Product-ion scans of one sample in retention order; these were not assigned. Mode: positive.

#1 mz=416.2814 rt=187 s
(133.085 20)
(169.984 100)
(177.110 6)
(251.987 26)
(371.224 5)

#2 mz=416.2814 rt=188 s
(269.015 11)
(333.945 100)
(334.852 7)
(371.172 32)

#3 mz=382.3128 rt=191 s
(218.946 21)
(247.235 5)
(284.093 4)
(285.008 13)
(300.120 21)
(300.955 100)
(350.125 4)
(364.193 6)
(365.316 15)

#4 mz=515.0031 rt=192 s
(104.992 35)
(186.994 100)
(268.996 48)

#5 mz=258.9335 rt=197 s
(94.995 100)
(136.880 24)
(160.954 13)
(176.924 24)

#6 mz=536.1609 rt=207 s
(149.044 44)
(167.054 15)
(221.083 9)
(223.062 7)
(239.093 6)
(281.049 51)
(299.060 100)
(341.016 7)
(344.974 21)
(359.026 15)
(415.034 38)

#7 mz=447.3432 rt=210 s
(85.073 15)
(141.091 55)
(288.148 7)
(289.166 69)
(307.163 26)
(391.308 5)
(429.383 8)
(431.035 100)

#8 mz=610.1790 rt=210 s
(149.044 40)
(167.054 13)
(221.082 45)
(225.041 8)
(239.093 28)
(266.996 6)
(268.976 7)
(281.049 25)
(285.007 100)
(299.059 46)
(344.974 16)
(355.067 75)
(400.980 22)
(415.031 5)
(418.991 19)

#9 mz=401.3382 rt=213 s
(217.264 5)
(257.208 7)
(271.212 6)
(355.379 6)
(365.301 40)
(366.354 5)
(383.278 100)
(384.345 12)
(385.317 4)
(392.965 9)

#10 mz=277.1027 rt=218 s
(109.110 5)
(121.038 5)
(146.043 10)
(149.160 5)
(161.104 7)
(163.883 4)
(191.098 4)
(199.113 15)
(201.142 4)
(203.022 67)
(205.156 7)
(207.257 10)
(217.193 4)
(218.806 16)
(221.146 13)
(231.083 4)
(233.141 6)
(235.144 20)
(245.057 21)
(247.098 16)
(259.178 100)
(260.158 12)

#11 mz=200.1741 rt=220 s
(84.077 16)
(89.117 47)
(112.092 20)
(141.171 8)
(143.065 100)
(157.091 40)
(169.112 9)
(182.171 5)

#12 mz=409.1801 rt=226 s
(123.103 10)
(163.147 13)
(184.006 8)
(229.190 9)
(246.119 11)
(250.775 8)
(287.114 24)
(307.255 8)
(310.349 12)
(326.724 27)
(348.993 23)
(363.224 9)
(364.232 65)
(364.937 17)
(366.026 9)
(367.263 9)
(371.842 14)
(373.334 26)
(377.240 18)
(391.159 100)
(400.447 62)
(401.294 15)

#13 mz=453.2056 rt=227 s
(97.883 4)
(117.844 3)
(121.133 4)
(127.007 4)
(128.952 9)
(134.932 4)
(144.927 7)
(200.071 4)
(209.162 9)
(210.199 4)
(234.123 8)
(251.148 17)
(278.760 4)
(302.261 4)
(310.128 4)
(353.238 4)
(385.210 4)
(415.422 5)
(431.798 5)
(435.329 18)
(453.205 100)

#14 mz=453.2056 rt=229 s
(139.827 9)
(189.144 16)
(243.097 7)
(251.252 26)
(265.048 15)
(295.017 10)
(334.971 13)
(350.853 8)
(364.424 15)
(370.812 12)
(379.273 9)
(386.835 7)
(389.122 15)
(389.757 10)
(393.172 25)
(397.102 8)
(408.719 10)
(409.714 11)
(413.434 8)
(417.938 17)
(435.173 100)
(444.220 23)

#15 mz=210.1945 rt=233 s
(138.009 100)
(153.176 16)
(192.176 8)
(193.203 7)

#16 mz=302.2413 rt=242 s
(85.079 6)
(146.105 12)
(154.996 9)
(156.144 5)
(157.141 6)
(175.170 6)
(184.122 17)
(187.078 5)
(211.170 8)
(213.188 100)
(221.071 20)
(239.095 26)
(242.951 7)
(252.050 6)
(257.001 43)
(257.856 7)
(259.049 17)
(260.958 8)
(270.044 11)
(276.935 5)
(284.146 30)
(285.186 27)

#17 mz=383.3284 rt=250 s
(111.068 5)
(145.069 7)
(149.075 6)
(161.054 11)
(163.177 16)
(175.156 7)
(239.205 9)
(247.273 96)
(253.129 15)
(261.288 6)
(271.173 8)
(301.306 9)
(315.194 8)
(323.151 19)
(325.335 10)
(338.847 7)
(339.743 7)
(341.257 5)
(347.173 6)
(352.867 9)
(355.396 8)
(365.271 100)

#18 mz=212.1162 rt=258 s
(110.146 7)
(152.100 5)
(153.176 28)
(154.119 6)
(167.213 8)
(179.202 6)
(180.104 100)
(194.162 46)
(195.158 15)

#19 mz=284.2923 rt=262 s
(102.031 9)
(145.160 7)
(149.190 7)
(165.032 8)
(174.055 6)
(185.104 25)
(200.163 18)
(201.146 8)
(207.178 6)
(222.948 8)
(224.147 18)
(228.822 24)
(237.965 6)
(239.132 100)
(244.034 14)
(248.228 9)
(249.230 6)
(252.023 6)
(255.273 7)
(266.169 69)
(267.108 54)
(284.295 64)

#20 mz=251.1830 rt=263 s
(117.056 57)
(120.061 100)
(121.017 8)
(123.067 7)
(131.147 5)
(137.847 10)
(149.074 6)
(154.037 29)
(175.175 52)
(179.162 7)
(181.062 11)
(191.099 18)
(192.161 6)
(193.192 9)
(194.104 10)
(205.144 20)
(208.179 5)
(215.233 17)
(219.174 16)
(224.272 7)
(233.113 91)
(234.147 20)

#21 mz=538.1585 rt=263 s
(149.044 83)
(150.042 10)
(151.040 20)
(167.054 26)
(221.083 8)
(223.063 12)
(281.049 44)
(282.049 23)
(283.046 52)
(299.059 81)
(300.059 42)
(301.056 100)
(343.008 9)
(344.973 14)
(345.974 7)
(346.971 25)
(359.022 6)
(360.027 6)
(361.023 25)
(415.035 13)
(416.037 9)
(417.031 71)

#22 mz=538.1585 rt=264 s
(281.063 11)
(283.078 13)
(505.043 44)
(520.237 7)
(521.130 100)

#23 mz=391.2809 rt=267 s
(113.054 36)
(148.976 93)
(166.998 24)
(261.205 16)
(279.141 100)
(373.233 6)

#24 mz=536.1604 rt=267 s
(149.044 46)
(167.054 17)
(221.082 10)
(223.062 9)
(239.093 5)
(281.049 52)
(299.059 100)
(341.015 7)
(344.974 25)
(359.025 16)
(415.033 43)

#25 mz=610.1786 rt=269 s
(149.044 14)
(167.054 5)
(221.082 25)
(239.093 17)
(281.048 12)
(285.007 32)
(299.059 23)
(344.974 5)
(355.067 100)
(400.982 10)
(415.033 9)
(418.991 9)

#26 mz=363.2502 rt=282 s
(148.976 25)
(247.001 100)
(248.051 5)
(265.139 18)
(302.888 4)
(305.222 4)
(318.120 7)
(319.809 5)
(327.335 4)
(345.109 42)
(346.006 8)
(354.750 6)

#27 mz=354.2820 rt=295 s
(103.053 100)
(175.141 54)
(295.230 6)
(309.150 23)
(336.083 7)
(337.191 38)

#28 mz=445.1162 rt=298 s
(340.971 9)
(400.682 13)
(427.165 18)
(428.148 7)
(429.054 100)

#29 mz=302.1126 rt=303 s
(152.018 5)
(172.129 6)
(177.925 7)
(186.170 7)
(207.233 5)
(225.093 14)
(228.209 6)
(230.168 6)
(233.141 14)
(239.252 19)
(241.148 13)
(242.087 21)
(243.168 41)
(244.024 6)
(257.210 51)
(258.025 7)
(261.172 9)
(267.140 8)
(270.108 21)
(275.179 8)
(284.175 71)
(285.137 100)

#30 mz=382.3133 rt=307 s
(103.056 100)
(151.118 11)
(157.187 13)
(163.159 10)
(163.794 6)
(175.134 68)
(211.102 6)
(219.175 6)
(253.116 11)
(273.272 8)
(278.160 5)
(280.705 10)
(284.273 28)
(319.104 15)
(322.389 21)
(323.257 12)
(337.146 53)
(338.778 7)
(340.009 9)
(364.226 46)
(365.229 86)
(366.295 16)

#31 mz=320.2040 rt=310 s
(115.148 24)
(156.189 11)
(183.064 11)
(204.088 12)
(226.205 17)
(232.150 76)
(233.279 23)
(243.095 14)
(246.120 16)
(246.983 11)
(260.090 21)
(261.059 24)
(262.016 29)
(263.159 27)
(274.216 31)
(275.075 85)
(277.074 35)
(278.941 77)
(284.177 15)
(288.215 17)
(302.226 100)
(303.144 86)

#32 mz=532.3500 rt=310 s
(128.952 6)
(375.168 100)
(431.230 88)
(487.292 28)

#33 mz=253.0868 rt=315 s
(138.120 15)
(178.143 6)
(193.014 8)
(196.138 43)
(211.075 9)
(217.228 6)
(217.881 5)
(235.161 100)
(236.259 29)

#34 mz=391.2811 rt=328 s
(71.043 14)
(113.029 27)
(148.969 100)
(167.053 21)
(261.012 21)
(279.080 85)
(373.156 6)
(374.295 5)

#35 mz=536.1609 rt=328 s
(149.044 47)
(167.054 17)
(221.082 8)
(223.062 9)
(239.093 6)
(281.049 47)
(299.059 100)
(341.015 6)
(344.973 24)
(359.025 14)
(415.033 41)

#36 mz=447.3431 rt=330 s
(99.071 16)
(141.096 46)
(289.080 100)
(297.187 5)
(307.089 37)
(365.278 8)
(367.282 11)
(384.295 4)
(385.218 5)
(386.847 7)
(389.069 4)
(393.224 10)
(402.750 14)
(411.314 49)
(429.216 46)
(430.124 16)
(431.062 43)

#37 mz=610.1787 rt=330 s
(149.044 14)
(167.054 4)
(221.082 25)
(239.093 17)
(281.049 11)
(285.007 31)
(299.059 22)
(344.974 5)
(355.067 100)
(400.982 9)
(415.034 10)
(418.991 7)

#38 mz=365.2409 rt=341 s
(99.118 6)
(114.004 4)
(128.924 4)
(191.233 5)
(235.221 7)
(246.147 100)
(253.262 8)
(263.276 35)
(292.939 5)
(302.151 8)
(305.304 5)
(307.032 10)
(320.969 14)
(322.058 5)
(323.084 5)
(324.108 7)
(329.291 10)
(333.190 23)
(337.230 5)
(347.112 50)
(347.901 23)
(349.348 6)

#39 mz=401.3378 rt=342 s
(175.114 5)
(203.163 6)
(215.210 6)
(217.116 4)
(257.157 6)
(271.196 6)
(301.182 4)
(325.038 4)
(327.254 5)
(339.246 6)
(341.167 5)
(355.436 5)
(357.012 8)
(365.275 43)
(383.261 100)
(384.262 19)

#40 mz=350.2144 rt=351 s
(99.066 11)
(113.088 11)
(169.132 8)
(187.080 8)
(220.085 9)
(248.136 18)
(257.996 7)
(260.987 9)
(266.100 7)
(268.780 8)
(280.182 8)
(287.069 20)
(288.149 10)
(290.357 7)
(291.135 8)
(305.187 59)
(306.156 15)
(307.049 19)
(314.931 8)
(318.243 9)
(332.247 100)
(333.108 39)

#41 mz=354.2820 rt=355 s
(103.023 100)
(175.093 62)
(309.233 4)
(336.238 9)
(337.158 34)

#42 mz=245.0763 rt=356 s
(128.952 100)
(144.927 11)
(158.071 10)
(162.928 6)
(185.058 8)
(203.069 4)
(214.062 5)
(217.084 13)
(227.104 6)
(227.141 4)
(245.078 64)

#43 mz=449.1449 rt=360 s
(260.990 16)
(337.021 59)
(393.083 100)
(449.145 16)

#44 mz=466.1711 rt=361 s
(108.993 5)
(128.953 5)
(129.966 5)
(254.321 5)
(258.083 4)
(306.859 4)
(337.019 38)
(393.083 100)
(449.147 8)

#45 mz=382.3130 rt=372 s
(95.108 6)
(103.034 100)
(161.095 5)
(175.078 48)
(179.132 5)
(199.250 5)
(232.070 15)
(247.216 19)
(273.303 11)
(284.310 23)
(294.276 7)
(307.050 6)
(322.096 18)
(323.174 26)
(337.289 34)
(338.069 5)
(338.947 20)
(340.279 9)
(346.158 9)
(356.963 7)
(364.213 64)
(365.344 46)

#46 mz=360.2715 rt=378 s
(85.009 38)
(144.948 47)
(156.933 4)
(163.102 14)
(181.164 11)
(199.116 13)
(200.232 4)
(283.162 46)
(284.126 6)
(297.245 7)
(300.168 4)
(301.142 100)
(302.177 16)
(315.169 21)
(342.252 18)
(343.202 16)

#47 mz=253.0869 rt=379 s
(138.074 17)
(139.122 4)
(168.923 5)
(178.084 17)
(195.088 10)
(196.072 62)
(197.123 4)
(210.996 11)
(217.089 15)
(235.146 100)
(236.137 35)

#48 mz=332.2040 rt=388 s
(98.983 9)
(113.059 8)
(127.906 5)
(128.952 6)
(147.933 5)
(150.844 6)
(153.137 6)
(186.007 5)
(186.887 5)
(212.855 5)
(226.752 5)
(236.055 5)
(248.198 18)
(290.245 100)
(291.219 5)

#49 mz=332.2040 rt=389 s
(113.089 18)
(169.111 14)
(195.074 5)
(244.213 8)
(248.260 5)
(254.045 12)
(255.133 22)
(260.261 5)
(269.221 23)
(271.773 7)
(273.185 6)
(287.041 100)
(287.723 4)
(290.328 24)
(295.937 8)
(296.786 4)
(307.017 8)
(314.132 40)
(315.184 13)

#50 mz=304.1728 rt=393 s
(113.142 15)
(259.162 5)
(286.240 16)
(287.170 100)
(296.087 5)

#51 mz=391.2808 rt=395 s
(71.087 17)
(113.066 34)
(148.976 95)
(166.917 18)
(261.064 26)
(279.105 100)
(331.119 4)
(346.656 4)
(373.252 8)
(374.179 5)

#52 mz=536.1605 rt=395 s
(149.044 46)
(167.054 16)
(221.082 10)
(223.062 10)
(239.092 6)
(281.049 53)
(299.059 100)
(341.015 6)
(344.974 22)
(359.025 17)
(415.033 42)

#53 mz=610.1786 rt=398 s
(149.043 15)
(167.054 5)
(221.082 27)
(239.093 18)
(281.049 13)
(285.007 35)
(299.059 25)
(344.973 5)
(355.067 100)
(400.981 10)
(415.033 9)
(418.992 8)

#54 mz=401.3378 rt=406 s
(149.071 4)
(187.130 5)
(199.074 5)
(203.141 4)
(217.240 8)
(239.247 6)
(247.174 6)
(257.166 5)
(275.131 4)
(303.248 5)
(338.263 5)
(341.110 8)
(343.311 7)
(355.369 7)
(365.307 45)
(383.274 100)
(384.214 17)

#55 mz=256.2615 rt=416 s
(128.068 5)
(155.905 11)
(158.180 4)
(172.130 6)
(185.066 7)
(187.063 6)
(196.145 9)
(197.063 10)
(202.007 7)
(203.167 5)
(208.040 7)
(211.152 20)
(212.129 11)
(213.181 10)
(214.104 6)
(215.097 12)
(215.751 5)
(220.222 6)
(221.139 13)
(238.134 100)
(239.174 36)

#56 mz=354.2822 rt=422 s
(103.079 100)
(175.037 66)
(309.255 5)
(336.299 8)
(337.160 44)

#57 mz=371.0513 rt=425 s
(116.967 14)
(129.054 5)
(195.034 100)
(268.948 8)
(310.994 10)
(329.004 10)

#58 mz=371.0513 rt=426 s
(111.070 5)
(128.950 35)
(146.987 15)
(189.216 4)
(194.988 6)
(241.183 39)
(259.090 100)
(268.284 10)
(269.153 9)
(281.189 4)
(283.137 8)
(294.997 6)
(311.211 8)
(314.176 4)
(326.150 11)
(327.015 13)
(328.931 41)
(345.024 6)
(353.080 36)
(354.240 11)
(355.109 48)

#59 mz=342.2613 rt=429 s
(84.999 14)
(163.104 6)
(181.175 18)
(283.178 100)
(284.140 10)
(297.226 17)
(307.116 5)
(324.094 25)
(325.238 9)

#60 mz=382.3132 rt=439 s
(103.019 100)
(175.189 42)
(247.247 7)
(264.188 4)
(284.300 14)
(291.261 7)
(319.300 9)
(322.965 10)
(325.200 13)
(327.293 4)
(337.276 16)
(338.009 7)
(338.936 9)
(347.234 5)
(356.104 5)
(364.244 30)
(365.235 58)

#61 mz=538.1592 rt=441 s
(149.044 87)
(150.042 9)
(151.040 21)
(167.054 30)
(169.051 10)
(184.071 6)
(221.083 11)
(223.063 7)
(281.049 33)
(282.050 18)
(283.046 48)
(299.059 75)
(300.060 34)
(301.056 100)
(328.963 6)
(343.014 9)
(344.974 14)
(345.975 13)
(346.971 44)
(359.023 8)
(361.022 15)
(417.030 25)

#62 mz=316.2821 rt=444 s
(187.087 7)
(188.180 12)
(253.126 100)
(256.163 4)
(257.069 12)
(271.138 10)
(298.099 11)
(299.084 14)

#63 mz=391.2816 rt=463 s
(113.072 36)
(148.916 100)
(166.943 12)
(261.004 17)
(279.074 86)
(346.144 5)
(346.997 5)
(373.156 9)
(374.117 7)

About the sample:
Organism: Mus musculus
Study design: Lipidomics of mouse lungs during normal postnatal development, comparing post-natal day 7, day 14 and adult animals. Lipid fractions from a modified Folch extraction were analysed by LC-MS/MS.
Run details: strain: C57BL/6J; material: lung; method: LC-MS/MS lipidomics, HSS T3 column, Velos Orbitrap, positive mode
Data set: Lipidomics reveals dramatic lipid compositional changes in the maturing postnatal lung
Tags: lipidomics, metabolomics, lung, development, proteomics
Repository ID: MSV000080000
